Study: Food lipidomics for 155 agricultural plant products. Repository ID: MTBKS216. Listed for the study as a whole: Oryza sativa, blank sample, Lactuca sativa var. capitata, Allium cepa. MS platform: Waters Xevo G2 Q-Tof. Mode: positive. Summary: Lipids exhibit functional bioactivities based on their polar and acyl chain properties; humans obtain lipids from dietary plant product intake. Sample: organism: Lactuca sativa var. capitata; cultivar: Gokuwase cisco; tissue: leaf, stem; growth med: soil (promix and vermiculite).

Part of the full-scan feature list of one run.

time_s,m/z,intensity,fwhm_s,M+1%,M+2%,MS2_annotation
248,1514.1102,6.1e3,9,42,-,
248,850.5932,2.8e3,15,-,-,
250,758.5664,1.9e6,9,45,11,PC 34:2; C42H80NO8P [M+H]+
250,1516.1305,9.1e4,9,-,-,
250,1474.0832,6.7e4,7,-,-,
250,1476.0879,2.7e4,7,7,-,
250,1519.1414,1.4e4,9,33,-,
250,816.6179,4.6e3,13,-,-,
250,759.3765,3.0e3,15,-,-,
250,1421.0693,2.0e3,11,-,-,
250,184.0748,1.9e3,13,-,-,
253,716.5194,3.6e5,13,44,12,PE 34:2; C39H74NO8P [M+H]+
253,796.5889,3.0e5,9,50,15,
253,960.6594,5.3e4,13,-,-,
253,1433.0414,2.9e4,11,-,-,
253,1495.0767,1.6e4,15,95,-,
253,1538.1233,9.1e3,9,-,-,
253,619.5212,6.6e3,9,23,-,
253,779.5570,5.7e3,9,-,-,
253,919.5527,3.7e3,9,63,-,
255,1542.1405,1.3e4,11,87,47,
255,1500.0950,1.0e4,9,82,-,
255,1447.0681,7.7e3,13,78,-,
255,745.5492,1.8e3,15,-,-,
255,784.4446,1.7e3,13,-,-,
257,784.5804,4.2e5,13,47,14,
257,742.5339,4.5e4,8,46,-,C41H77NO8P+
257,706.5337,1.8e4,8,-,-,
257,746.5660,1.1e4,11,46,13,
257,1473.0780,5.0e3,13,-,-,
257,842.6375,2.4e3,15,34,-,
257,1570.1853,1.9e3,13,-,-,
257,1527.1006,1.7e3,10,-,-,
259,630.5058,6.6e4,8,42,-,DG 36:6; C39H64O5 [M+NH4]+
259,937.6617,2.1e4,6,-,-,
259,613.4806,7.8e3,8,-,-,
259,792.5551,4.4e3,13,50,-,
259,923.5135,3.6e3,11,55,-,
259,905.5047,2.4e3,29,-,-,
261,430.3785,1.8e4,13,-,-,
261,429.3726,7.7e3,9,-,-,
261,551.4238,5.8e3,11,38,-,
261,769.5602,4.8e3,11,-,-,
261,925.5290,4.6e3,11,-,-,
261,603.5304,4.3e3,9,30,-,
263,772.5881,1.3e5,9,48,-,
263,810.5977,3.9e4,15,46,18,PC 38:4; C46H84NO8P [M+H]+
263,734.5658,1.4e4,9,-,-,
263,313.2732,5.9e3,9,-,-,
263,594.5129,4.8e3,7,-,-,
263,337.2739,4.5e3,9,21,-,
266,962.6764,5.7e4,9,56,-,
266,887.4926,2.9e3,7,-,-,
268,907.5201,4.4e5,10,71,40,
268,798.6072,7.8e4,6,52,13,
268,619.5292,1.0e4,6,32,22,
268,718.5386,5.4e3,8,50,-,
268,569.4340,5.0e3,21,48,-,
268,839.6315,3.4e3,10,47,-,
268,601.5205,2.8e3,15,-,-,
270,906.5151,1.3e4,8,-,-,
270,568.4281,3.1e3,15,-,-,
270,907.6745,2.0e3,8,-,-,
272,760.5829,1.9e5,12,49,13,PC 34:1; C42H82NO8P [M+H]+
274,632.5232,7.4e4,6,43,-,DG 36:5; C39H66O5 [M+NH4]+
274,967.5449,1.2e4,9,76,41,
274,615.4973,9.8e3,8,34,-,
274,896.6731,3.5e3,11,-,-,
276,744.5530,1.9e4,8,46,13,
276,963.5840,1.4e4,8,49,30,
276,964.5856,8.7e3,11,48,-,
276,824.6215,3.0e3,13,63,-,
277,786.5988,2.2e5,11,50,15,PC 36:2; C44H84NO8P [M+H]+
277,445.3664,3.2e3,9,40,-,
280,770.5670,6.8e3,7,-,-,
280,808.5842,2.0e3,7,-,-,
280,890.5164,1.9e3,5,-,-,
281,812.6154,2.1e4,15,50,-,PC 38:3; C46H86NO8P [M+H]+
281,774.6061,1.7e4,7,48,-,
281,814.6293,1.2e4,13,48,-,
283,907.5224,1.0e5,7,72,44,
283,911.5264,4.0e3,11,-,-,
287,608.5237,8.6e4,8,42,-,
287,591.4973,1.2e4,10,-,-,
287,800.6221,9.0e3,8,44,17,
287,313.2723,3.9e3,9,-,-,
289,816.6547,5.4e4,8,-,-,
289,429.3724,9.6e3,8,29,-,
289,842.6692,9.1e3,6,-,-,
289,818.6613,8.0e3,6,-,-,
289,654.6006,6.0e3,8,-,-,
289,676.5727,2.3e3,9,-,-,
291,634.5394,9.5e4,8,45,10,
291,617.5123,1.0e4,9,-,-,
291,596.5228,5.4e3,11,-,-,
291,573.4854,5.0e3,11,52,21,
291,445.3668,4.1e3,10,-,-,
291,337.2749,3.4e3,8,-,-,
291,570.4419,2.7e3,13,41,-,
294,599.5021,6.6e3,9,35,-,
294,903.5566,3.5e3,11,64,-,
296,891.5212,3.5e4,5,70,42,
296,451.3577,8.1e3,12,44,-,
296,890.5134,6.3e3,7,-,-,
296,584.5249,2.9e3,4,-,-,
296,800.6489,2.8e3,4,-,-,
296,896.6728,2.4e3,7,37,-,
297,842.5913,1.9e3,12,-,-,
298,788.6106,2.3e4,12,43,16,C44H86NO8P [M+H]+
301,830.6664,1.1e4,5,49,17,
303,610.5375,2.6e5,9,43,10,DG 34:2; C37H68O5 [M+NH4]+
303,663.4508,3.1e4,7,47,12,
303,313.2749,2.6e4,6,21,-,
303,337.2744,1.7e4,7,-,-,
303,680.4766,1.2e4,7,39,-,
303,909.5292,9.2e3,9,62,35,
303,772.5811,7.4e3,8,44,17,
303,652.5748,4.6e3,7,-,-,
303,722.5082,3.8e3,7,-,-,
303,551.4232,3.5e3,15,-,-,
305,925.5261,3.7e3,8,-,-,
305,798.5917,1.6e3,12,-,-,
307,575.5022,3.7e4,10,44,-,
307,814.6288,1.2e4,10,53,-,PC 38:2; C46H88NO8P [M+H]+
307,409.3828,5.0e3,10,35,-,
309,885.5505,8.5e4,8,64,19,
309,654.6019,2.3e4,5,47,-,
309,554.4420,3.4e3,5,-,-,
309,845.6072,1.7e3,10,-,-,
311,1547.1378,7.9e3,4,121,82,
314,893.5407,7.8e5,10,71,38,
314,894.6322,5.8e3,9,-,-,
314,894.4127,5.4e3,7,-,-,
314,893.8707,3.2e3,8,85,49,
314,1340.8116,2.6e3,5,93,-,
315,892.5333,7.7e4,8,-,-,
315,937.5399,3.3e3,7,-,-,
315,894.6969,2.9e3,6,-,-,
317,570.4413,8.3e3,17,38,-,
317,893.7001,2.6e3,6,-,-,
317,908.5197,2.4e3,7,58,29,
318,844.6849,4.5e4,8,50,15,C48H93NO10 [M+H]+
318,682.6358,4.6e3,6,47,-,
318,788.6143,3.9e3,16,-,-,
318,938.5359,3.2e3,9,48,-,
318,798.6037,2.7e3,12,47,-,
319,885.5512,1.2e4,8,60,-,
319,814.6310,5.8e3,16,32,-,PC 38:2; C46H88NO8P [M+H]+
319,1019.7444,4.5e3,5,30,-,
319,786.6018,2.7e3,9,44,-,
319,760.5846,2.2e3,30,-,-,
322,553.4353,1.9e4,16,25,-,
322,656.6177,8.2e3,8,-,-,
322,852.6722,5.8e3,6,-,-,
322,758.5688,5.6e3,41,47,-,C42H80NO8P [M+H]+
322,952.5907,3.7e3,22,-,-,
323,612.5545,1.7e4,5,35,-,C37H74NO5+
323,954.5655,1.5e4,10,-,-,
323,429.3723,1.4e4,8,38,7,C29H49O2+
323,840.6460,3.5e3,7,-,-,
323,844.5992,2.2e3,9,-,-,
323,595.5263,2.0e3,5,-,-,
327,552.4307,3.9e4,16,-,-,
327,535.4284,3.1e4,13,43,9,
327,749.6192,2.0e4,7,59,-,
327,668.6164,1.0e4,7,-,-,
327,784.6589,9.5e3,7,-,-,
327,451.4513,4.1e3,7,-,-,
327,551.4246,3.8e3,25,-,-,
327,875.5350,2.8e3,7,-,-,
327,577.5168,2.4e3,11,50,25,
327,664.6270,2.3e3,7,-,-,
329,561.4884,3.9e3,6,-,-,
330,859.7030,4.9e3,6,-,-,
330,828.6532,3.0e3,11,-,-,
330,1045.7544,2.6e3,9,23,-,
330,812.6054,2.1e3,14,-,-,
332,893.5412,2.0e5,9,75,42,
332,800.6147,3.0e4,9,54,15,PE 40:2; C45H86NO8P [M+H]+
332,638.5726,1.6e4,9,45,-,C39H76NO5+
332,852.6673,7.8e3,11,-,-,
332,903.5585,3.1e3,14,54,-,
332,827.6394,3.0e3,11,-,-,
335,892.5333,1.2e4,7,-,-,
335,866.6809,4.1e3,21,51,-,
335,782.5651,2.4e3,20,-,-,
337,670.6325,3.6e3,12,-,-,
337,593.5980,2.0e3,6,-,-,
337,568.4249,1.9e3,12,-,-,
339,854.6858,8.7e4,6,56,20,C53H92NO7+
339,1575.1778,3.5e3,8,-,-,
341,682.6335,2.3e5,7,48,13,C42H83NO5 [M+H]+
341,652.6236,8.6e3,7,-,-,
341,708.6505,3.8e3,7,-,-,
341,915.5636,2.2e3,11,-,-,
341,992.6226,1.9e3,30,-,-,
341,1003.7686,1.7e3,28,55,-,
341,995.7814,1.7e3,7,-,-,
342,816.6534,1.1e4,10,53,-,
342,740.6850,2.7e3,7,-,-,
342,880.7093,2.0e3,11,-,-,
345,872.7167,3.5e4,8,58,18,C50H97NO10 [M+H]+
345,843.6723,1.2e4,18,62,-,
345,816.6489,1.2e4,19,49,-,
345,826.6330,1.1e4,14,52,-,PE 42:3; C47H88NO8P [M+H]+
345,710.6649,3.2e3,8,52,-,
345,687.6303,1.6e3,14,-,-,
347,1046.7745,2.4e4,9,59,22,
347,869.5572,1.0e4,9,55,-,
347,887.5662,8.0e3,12,50,-,
347,814.6320,7.4e3,12,57,-,
347,1051.7342,2.9e3,11,-,-,
347,780.5504,2.2e3,36,37,-,
347,756.5524,2.2e3,47,-,-,
347,782.5633,2.1e3,23,-,-,
349,904.5658,2.5e3,7,-,-,
349,1026.7748,2.4e3,9,-,-,
351,1052.7763,7.6e4,7,70,27,
351,684.6478,4.0e4,9,44,-,
351,831.6883,1.1e4,11,-,-,
351,654.6396,2.9e3,18,-,-,
351,395.3662,2.4e3,6,-,-,
351,782.5734,2.1e3,36,-,-,
351,935.5821,1.9e3,11,95,-,
351,1093.8047,1.6e3,7,-,-,
353,868.6898,1.9e4,20,52,-,
355,666.6380,1.0e5,8,48,-,C42H84NO4+
355,696.6466,2.3e4,6,-,-,
355,798.6382,1.3e4,10,57,-,
357,856.7000,1.6e5,8,59,20,*OCC1OC(OC2CCC3(C)C(=CCC4C3CCC3(C)C(C(C)CCC(CC)C(C)C)CCC43)C2)C(O)C(O)C1O with * = one 18:2 acyl chain; C53H90O7 [M+NH4]+
357,1047.7909,7.9e3,8,-,-,
357,425.2903,2.8e3,12,-,-,
357,398.3856,1.6e3,6,-,-,
359,1072.7945,2.4e3,14,-,-,
359,590.5220,2.3e3,6,-,-,
359,896.6753,1.7e3,20,-,-,
361,828.6468,8.1e4,9,53,-,PE 42:2; C47H90NO8P [M+H]+
361,818.6855,2.5e4,8,59,18,C50H92NO7+
361,882.7124,1.0e4,10,-,-,
361,747.6053,5.8e3,18,70,24,
361,1073.8014,3.4e3,6,-,-,
361,516.5220,1.8e3,11,-,-,
364,830.6779,4.2e4,9,48,-,
364,844.6963,1.2e4,28,54,-,
364,870.5541,1.7e3,22,-,-,
365,871.5717,1.3e6,9,58,18,
365,871.9012,1.2e4,5,64,19,
365,593.2694,2.0e3,9,-,-,
365,784.6508,1.9e3,18,-,-,
366,668.6542,1.8e4,7,46,-,
366,1054.7948,1.4e4,7,68,26,
366,698.6700,2.1e3,7,-,-,
366,507.4773,1.9e3,29,35,-,
369,1022.7859,8.2e3,8,53,25,
371,832.7004,1.2e5,9,58,18,Sitoindoside I; C51H90O7 [M+NH4]+
371,710.6634,6.3e4,9,50,-,
371,397.3822,1.8e4,9,-,-,
371,569.4343,1.3e4,10,34,6,
371,401.2882,8.7e3,6,19,-,
371,782.6425,7.5e3,9,69,-,
371,568.4272,7.0e3,10,-,-,
371,758.5692,2.4e3,46,45,-,
371,165.1294,2.1e3,14,-,-,
371,797.6636,1.7e3,9,81,-,
371,1196.8755,1.7e3,7,74,-,
373,1048.8029,3.2e4,9,65,24,C61H110NO12+
373,165.1249,1.7e3,10,-,-,
375,870.6954,2.6e4,19,64,-,
375,884.7238,1.7e3,8,-,-,
377,858.7160,3.0e4,10,57,17,C53H96NO7+
377,842.6637,6.0e3,11,57,-,
377,1074.8164,3.3e3,7,-,-,
379,1030.7916,1.1e4,7,64,-,
379,535.4298,2.0e3,24,-,-,
380,620.5956,2.4e3,7,-,-,
380,744.5916,2.0e3,6,-,-,
381,712.6809,6.7e3,7,50,-,
381,884.7341,5.4e3,9,54,17,
381,603.5686,2.9e3,7,-,-,
381,682.6720,2.6e3,6,38,-,
381,780.5402,1.7e3,15,-,-,
382,780.5511,2.0e3,23,-,-,
382,648.6068,1.8e3,6,50,-,
383,1056.8069,6.9e3,6,62,23,
384,1024.8041,4.9e4,5,59,25,C59H110NO12+
384,694.6691,1.5e4,7,48,12,
384,758.5640,2.4e3,10,-,-,
384,1029.7594,2.2e3,8,-,-,
386,553.4393,4.9e4,18,43,8,
387,552.4321,1.7e4,20,-,-,
390,1050.8261,8.5e3,9,68,21,
390,780.6269,3.4e3,10,-,-,
390,846.7084,1.8e3,38,-,-,
391,856.6840,3.5e3,7,62,-,
392,829.7076,7.0e3,5,56,16,
392,780.6364,3.1e3,8,-,-,
392,694.6358,2.6e3,5,42,-,
392,873.7225,2.1e3,11,-,-,
395,517.4990,5.1e3,6,36,-,
396,696.6869,5.2e3,4,-,-,
396,884.7133,2.4e3,8,55,-,
396,782.6447,3.6e3,10,51,26,
397,872.7142,4.2e3,19,-,-,
397,1032.8092,3.1e3,5,73,26,
398,860.7345,9.6e3,4,52,-,
399,1463.9874,1.9e3,11,-,-,
399,605.5883,4.5e3,6,-,-,
399,738.6971,3.2e3,6,-,-,
399,622.6146,3.7e3,6,45,-,
399,544.5470,1.9e3,8,-,-,
401,1462.9803,2.6e3,16,-,-,
401,886.7490,2.5e3,6,-,-,
402,1026.8325,2.1e3,5,72,15,
403,552.5348,3.4e3,14,-,-,
403,873.5869,1.9e3,5,-,-,
404,535.5083,1.1e4,19,40,8,
404,581.5916,2.4e3,5,-,-,
404,850.6116,2.3e3,4,-,-,
407,749.6246,2.5e3,9,-,-,
408,758.5719,2.3e3,8,-,-,
408,536.4337,2.0e3,7,-,-,
408,1052.8407,4.9e3,5,65,-,
410,1465.9987,2.0e3,4,-,-,
410,898.7322,2.2e3,11,-,-,
411,893.5447,1.8e3,22,-,-,
411,873.5827,2.2e3,13,-,-,
412,1034.8270,2.1e3,4,63,-,
413,1465.0004,2.6e3,13,-,-,
413,829.7054,2.6e3,6,64,-,
414,864.6348,2.7e4,5,66,24,
414,922.6764,1.9e3,4,-,-,
414,574.5545,1.7e3,4,48,-,
414,901.5411,2.3e3,6,99,-,
414,296.2587,1.7e3,5,-,-,
415,581.5864,2.3e3,4,-,-,
416,535.5007,2.7e3,3,-,-,
418,1466.0028,1.8e3,7,-,-,
419,580.4654,3.7e3,8,46,-,
420,758.5713,1.7e3,13,36,-,
420,870.6982,1.6e3,3,-,-,
420,1010.8559,1.6e3,14,-,-,
421,722.6660,5.1e3,5,48,15,
422,855.5219,2.1e3,4,58,-,
423,766.6506,5.6e3,5,61,-,
423,941.6520,2.5e3,7,-,-,
423,864.7129,1.6e3,4,-,-,
425,855.7133,2.8e3,5,-,-,
425,535.5433,1.9e3,3,37,-,
426,812.6546,5.3e4,5,62,-,
426,795.6277,1.1e4,5,54,14,
426,853.6814,8.4e3,5,-,-,
426,901.5314,3.4e3,10,-,-,
426,888.7667,2.4e3,7,58,-,
426,815.6622,2.3e3,7,-,-,
426,576.5651,2.0e3,7,-,-,
426,840.6828,1.7e3,5,-,-,
427,854.6911,7.8e3,5,32,-,
427,197.0805,5.8e3,5,-,-,
427,698.5865,4.3e3,5,40,-,
427,903.5291,3.1e3,5,61,-,
428,768.6652,2.5e4,5,60,18,
428,859.5378,6.0e3,7,44,18,
428,545.5265,5.8e3,5,34,-,
428,751.6383,5.1e3,6,36,10,
428,749.6217,1.7e3,10,-,-,
429,857.5360,6.2e3,5,-,-,
429,750.6328,4.5e3,5,-,-,
430,890.7240,6.0e4,6,66,21,
430,932.7567,5.4e3,6,-,-,
430,931.7506,4.4e3,6,-,-,
432,858.5361,1.8e3,3,-,-,
432,901.0349,1.7e3,5,-,-,
432,893.7462,1.7e3,9,-,-,
433,902.0396,2.7e3,6,81,-,
434,563.5391,1.2e4,18,49,9,
435,535.4291,1.4e4,8,-,-,
435,594.4792,7.3e3,10,41,-,
435,580.5660,3.5e3,16,47,-,
440,866.7228,9.6e3,5,63,22,
440,907.7398,1.6e3,2,-,-,
440,908.7536,1.9e3,3,-,-,
444,914.7807,1.7e3,7,57,-,
445,578.5858,5.0e3,7,36,-,
446,892.7390,1.5e5,6,62,22,TG 54:8; C57H94O6 [M+NH4]+
446,933.7667,1.2e4,6,85,-,
449,854.7244,3.5e3,4,60,-,
449,928.7952,2.5e3,9,74,12,
451,704.6343,1.9e3,8,42,-,
452,916.7978,7.7e3,6,62,26,
452,842.7216,5.1e3,6,51,-,
452,829.7067,4.0e3,6,67,-,
452,782.6441,2.4e3,8,73,-,
452,994.8643,2.2e3,7,-,-,
452,880.7417,2.1e3,6,-,-,
452,1008.8364,2.0e3,18,91,-,
453,942.8137,1.7e3,6,65,-,
453,444.3729,1.9e3,14,-,-,
455,537.4425,9.3e4,15,36,9,
455,536.4364,8.9e4,18,-,-,
455,535.4292,1.3e4,16,-,-,
